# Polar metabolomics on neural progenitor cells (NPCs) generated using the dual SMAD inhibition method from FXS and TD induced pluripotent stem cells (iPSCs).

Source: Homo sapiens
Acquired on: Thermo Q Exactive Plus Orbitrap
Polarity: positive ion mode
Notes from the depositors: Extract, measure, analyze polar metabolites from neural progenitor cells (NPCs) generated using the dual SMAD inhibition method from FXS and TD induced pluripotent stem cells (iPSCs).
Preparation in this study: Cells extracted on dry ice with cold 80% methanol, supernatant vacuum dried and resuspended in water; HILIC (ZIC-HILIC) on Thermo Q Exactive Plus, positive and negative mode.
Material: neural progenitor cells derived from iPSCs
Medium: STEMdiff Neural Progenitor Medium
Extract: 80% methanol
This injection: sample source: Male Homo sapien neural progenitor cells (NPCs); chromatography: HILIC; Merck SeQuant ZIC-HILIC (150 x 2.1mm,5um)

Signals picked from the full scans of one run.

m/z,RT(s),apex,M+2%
907.422,253,2.1e6,30
222.125,253,7.6e5,-
443.224,255,1.1e7,8
664.332,255,1.2e6,14
222.115,256,1.4e8,5
267.173,256,5.7e6,5
686.314,256,2.5e6,-
465.206,258,2.4e6,-
325.179,258,7.7e5,-
244.097,261,7.2e6,-
88.076,262,2.1e6,-
463.208,263,7.7e5,-
202.107,265,3.9e6,-
86.097,265,3.6e6,-
246.114,265,1.3e6,-
136.062,266,4.0e6,-
184.097,266,1.4e6,-
114.066,266,1.1e6,-
220.118,268,1.4e8,-
242.099,268,1.3e7,-
324.091,268,8.0e5,-
245.095,269,8.7e5,-
258.073,269,8.0e5,-
137.046,275,4.2e6,-
90.055,275,1.5e6,-
87.044,275,1.3e6,-
132.065,275,1.2e6,-
166.086,275,7.6e5,-
114.066,276,5.4e6,-
131.118,278,1.3e6,-
72.081,278,9.9e5,-
112.087,278,9.8e5,-
98.072,279,1.3e6,-
218.139,280,4.9e6,-
122.071,280,7.5e5,-
121.084,282,2.2e6,-
87.044,285,1.3e6,-
149.060,285,7.9e5,-
74.097,286,2.7e6,-
98.072,287,1.3e6,-
144.081,287,8.4e5,44
166.086,290,9.3e7,-
120.081,290,5.4e7,-
121.084,290,4.9e6,-
103.054,290,3.8e6,-
171.113,290,2.1e6,-
118.065,290,1.3e6,6
210.050,290,1.3e6,-
131.049,290,9.8e5,-
149.060,290,9.6e5,-
107.049,290,7.3e5,-
87.044,292,1.4e6,-
114.055,292,9.9e5,-
98.072,295,1.2e6,-
234.077,295,1.0e6,-
88.076,296,6.0e6,-
112.051,297,6.5e6,-
86.097,297,1.8e6,-
294.154,299,1.2e6,-
137.046,302,1.1e6,-
144.982,303,1.3e6,-
112.051,305,1.2e7,-
97.076,309,1.3e6,-
104.071,312,1.3e6,-
228.098,313,2.1e6,-
132.102,315,5.9e7,-
72.081,316,1.5e6,-
86.097,317,2.0e7,-
133.105,317,4.1e6,-
104.071,317,1.3e6,-
213.098,320,9.7e5,-
235.074,320,7.2e5,-
277.061,322,3.4e6,9
73.077,322,1.7e6,-
283.069,322,8.1e5,-
318.113,322,7.6e5,-
327.205,323,2.0e6,-
152.057,323,1.3e6,-
219.097,324,5.7e6,-
162.076,324,3.3e6,-
130.050,324,1.5e6,-
84.045,324,7.5e5,-
110.071,326,9.1e5,-
198.087,327,9.0e6,-
88.076,330,2.5e6,-
239.067,330,2.3e6,-
239.147,330,1.3e6,-
204.123,331,4.8e7,1
239.116,331,7.4e6,-
239.133,331,1.5e6,-
174.149,331,1.3e6,-
237.322,331,1.2e6,-
240.910,331,1.1e6,-
238.989,333,1.3e6,-
285.167,333,1.0e6,-
239.106,336,1.7e9,4
477.204,336,4.5e8,7
715.302,336,1.6e7,19
240.104,336,9.1e6,-
370.200,336,8.4e6,5
